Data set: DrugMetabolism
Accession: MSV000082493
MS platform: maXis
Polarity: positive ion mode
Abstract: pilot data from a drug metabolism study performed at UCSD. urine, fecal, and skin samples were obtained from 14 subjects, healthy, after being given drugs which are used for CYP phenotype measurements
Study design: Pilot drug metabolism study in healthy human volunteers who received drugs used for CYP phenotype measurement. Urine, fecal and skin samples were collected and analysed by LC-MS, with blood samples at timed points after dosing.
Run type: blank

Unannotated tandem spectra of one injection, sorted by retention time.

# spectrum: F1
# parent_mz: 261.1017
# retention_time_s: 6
256.9201,52
232.9668,59
221.0825,57
219.9245,64
219.0669,75
213.9187,50
173.0164,80
116.9408,59
105.0387,100
//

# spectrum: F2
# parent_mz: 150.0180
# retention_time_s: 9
132.0016,39
128.0263,62
106.0355,25
105.0292,100
93.0648,23
//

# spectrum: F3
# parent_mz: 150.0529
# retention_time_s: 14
133.0140,96
132.0000,80
105.0248,100
//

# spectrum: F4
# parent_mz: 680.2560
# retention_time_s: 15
622.0145,5
593.5320,4
366.1413,17
365.2795,7
365.1372,100
338.1058,6
337.1055,46
329.9370,5
//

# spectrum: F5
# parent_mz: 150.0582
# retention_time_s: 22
150.0586,100
105.0279,96
//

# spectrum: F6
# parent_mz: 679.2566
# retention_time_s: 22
624.0836,6
584.8298,5
510.8846,4
496.8569,5
462.9936,5
410.9600,6
367.1497,6
366.1379,39
365.1337,100
338.1112,14
337.1044,42
334.8171,6
//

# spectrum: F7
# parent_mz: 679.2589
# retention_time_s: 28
588.8567,6
551.9982,9
535.3451,6
526.7853,6
525.0651,4
518.8253,5
482.7437,5
475.8629,4
473.4095,7
472.9550,4
425.2773,5
407.9681,6
405.0139,6
366.1897,9
366.1481,11
365.1360,100
338.1100,8
337.1076,58
337.0618,7
335.8983,5
149.0984,8
//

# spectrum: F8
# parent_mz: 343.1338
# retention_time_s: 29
340.9863,5
332.8953,6
330.0237,7
327.0724,5
299.1259,6
288.0948,6
277.1599,8
268.9613,9
228.9483,4
189.8708,7
164.0753,32
163.0719,100
154.9402,6
106.0245,6
105.0247,12
//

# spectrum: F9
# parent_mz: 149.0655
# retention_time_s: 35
139.0195,12
137.0493,10
105.0289,100
89.9336,14
84.9564,10
//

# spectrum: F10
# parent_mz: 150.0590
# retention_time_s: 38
150.0596,100
139.0126,17
121.0280,22
105.0298,99
//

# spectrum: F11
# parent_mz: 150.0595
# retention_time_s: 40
150.0620,100
146.0259,46
138.0579,15
130.9650,26
116.9685,17
106.9726,11
105.0267,34
//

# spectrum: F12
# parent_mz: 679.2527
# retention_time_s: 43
604.8848,5
574.7659,4
497.0097,4
450.7795,5
416.9773,4
367.1413,7
366.1399,19
365.1372,100
338.1099,11
337.1036,40
//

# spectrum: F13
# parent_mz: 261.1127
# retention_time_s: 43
261.1091,100
259.0942,7
245.9564,6
213.9539,6
199.9930,5
186.9821,8
183.9484,11
170.0480,6
//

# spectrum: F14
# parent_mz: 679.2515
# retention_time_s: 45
580.8577,4
548.2587,5
526.2294,4
517.0654,7
366.1391,19
365.1362,100
338.1060,8
337.1042,54
261.0968,4
//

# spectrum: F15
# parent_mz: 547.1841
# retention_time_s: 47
501.5872,7
501.5499,6
458.0838,4
441.0456,11
399.8473,5
396.9419,4
376.3050,5
364.8899,4
359.3389,5
345.0494,7
338.1393,8
338.1083,26
337.1049,100
310.1150,5
294.9617,4
285.0629,5
237.0758,4
234.0801,4
233.0851,10
233.0638,7
185.0427,5
//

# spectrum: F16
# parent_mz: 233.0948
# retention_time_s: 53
215.0172,100
209.9641,37
205.9842,32
195.1285,50
164.9755,30
163.0128,46
151.9664,29
149.0603,41
146.0436,59
//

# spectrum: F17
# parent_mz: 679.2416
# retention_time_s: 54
636.3452,4
580.0011,4
500.4135,5
490.8540,5
366.1417,20
365.1367,100
338.1037,18
337.1010,28
//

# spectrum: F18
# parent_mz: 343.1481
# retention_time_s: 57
341.2758,7
287.0204,4
284.8449,4
283.1949,4
268.9609,13
190.1197,7
165.0795,5
163.0734,100
159.9002,4
149.0538,10
105.0371,15
//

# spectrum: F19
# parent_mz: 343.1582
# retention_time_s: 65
332.2166,5
324.9671,5
303.0164,6
287.0600,6
285.6953,4
268.9605,5
267.0565,6
256.0088,6
253.9497,10
250.9456,5
178.7882,5
164.0754,14
163.0737,100
105.0292,15
//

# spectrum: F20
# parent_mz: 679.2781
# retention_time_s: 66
666.9421,4
544.9139,5
544.2451,5
507.3346,7
497.9265,7
497.8942,6
485.4201,5
473.4966,5
438.8573,4
428.9959,5
386.9594,6
366.1420,17
365.1370,100
338.1231,7
337.1044,60
//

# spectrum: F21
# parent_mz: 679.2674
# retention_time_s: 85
670.8747,4
607.9577,6
606.4068,5
588.5272,5
585.0372,6
573.7574,5
558.9987,5
558.4443,7
443.0403,4
438.8857,8
367.1369,5
366.1414,34
365.1373,100
338.1191,5
337.1422,7
337.1003,55
284.8978,7
241.9256,7
//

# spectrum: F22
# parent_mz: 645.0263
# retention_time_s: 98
642.9803,34
641.8315,48
619.8353,32
618.8316,36
609.8735,29
579.5267,32
560.8442,29
555.1644,32
533.8456,32
473.8186,34
461.8947,41
446.9262,34
440.0576,41
439.0397,48
437.4314,46
404.7666,32
394.9524,36
385.9992,45
365.1494,93
335.0886,57
330.1434,48
322.8842,46
300.0353,43
296.0129,52
150.0599,50
149.0652,100
//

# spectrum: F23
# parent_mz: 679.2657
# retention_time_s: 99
649.1376,4
622.0455,4
616.4479,6
597.9052,4
567.4568,5
566.9720,6
557.9713,4
552.5609,5
531.9785,5
496.8752,5
482.8808,4
451.9271,5
428.8897,5
367.1439,13
366.1413,28
365.2117,5
365.1375,100
359.0577,7
354.9563,6
338.1017,13
337.1072,49
263.0777,4
149.0527,6
//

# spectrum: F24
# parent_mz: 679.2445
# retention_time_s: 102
611.4189,4
578.9866,4
550.9977,5
533.7734,6
491.9128,5
479.0352,5
439.9541,4
435.0123,5
367.1540,6
366.1702,4
366.1326,15
365.1363,100
347.8505,6
338.1076,24
337.1036,44
//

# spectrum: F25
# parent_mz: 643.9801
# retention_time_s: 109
641.5048,47
638.9507,42
602.9977,58
602.0107,74
599.2173,55
593.0433,45
569.0114,55
541.0266,47
532.0958,66
522.0020,100
502.0652,58
494.5181,55
479.0941,47
453.4925,97
451.3658,50
446.9769,61
432.8643,61
431.1556,55
427.0995,45
406.7399,53
369.0091,50
337.1072,45
328.8379,42
302.9851,66
302.9483,66
149.0618,63
//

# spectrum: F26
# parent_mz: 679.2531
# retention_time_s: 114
366.1370,19
365.1357,100
338.1051,5
337.1085,21
//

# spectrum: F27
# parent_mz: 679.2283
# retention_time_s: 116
580.2911,4
516.3553,4
470.4832,6
465.0181,5
446.8327,5
424.9398,5
424.3475,5
366.1403,22
365.1357,100
339.0696,6
338.0927,7
337.1049,43
243.0881,4
151.0383,5
//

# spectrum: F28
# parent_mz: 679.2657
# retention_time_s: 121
622.0192,5
621.9299,5
593.5100,5
437.0825,4
380.0424,5
366.1416,30
365.1350,100
363.1865,5
338.1044,24
337.1038,43
//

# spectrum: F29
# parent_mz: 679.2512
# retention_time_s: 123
604.9196,4
497.0384,4
495.4763,4
475.9785,5
366.1860,5
366.1369,29
365.1374,100
338.1060,9
337.1042,53
155.0369,4
//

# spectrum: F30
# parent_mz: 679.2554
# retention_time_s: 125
367.1363,8
366.1335,15
365.1365,100
338.1045,8
337.1067,60
272.9271,5
//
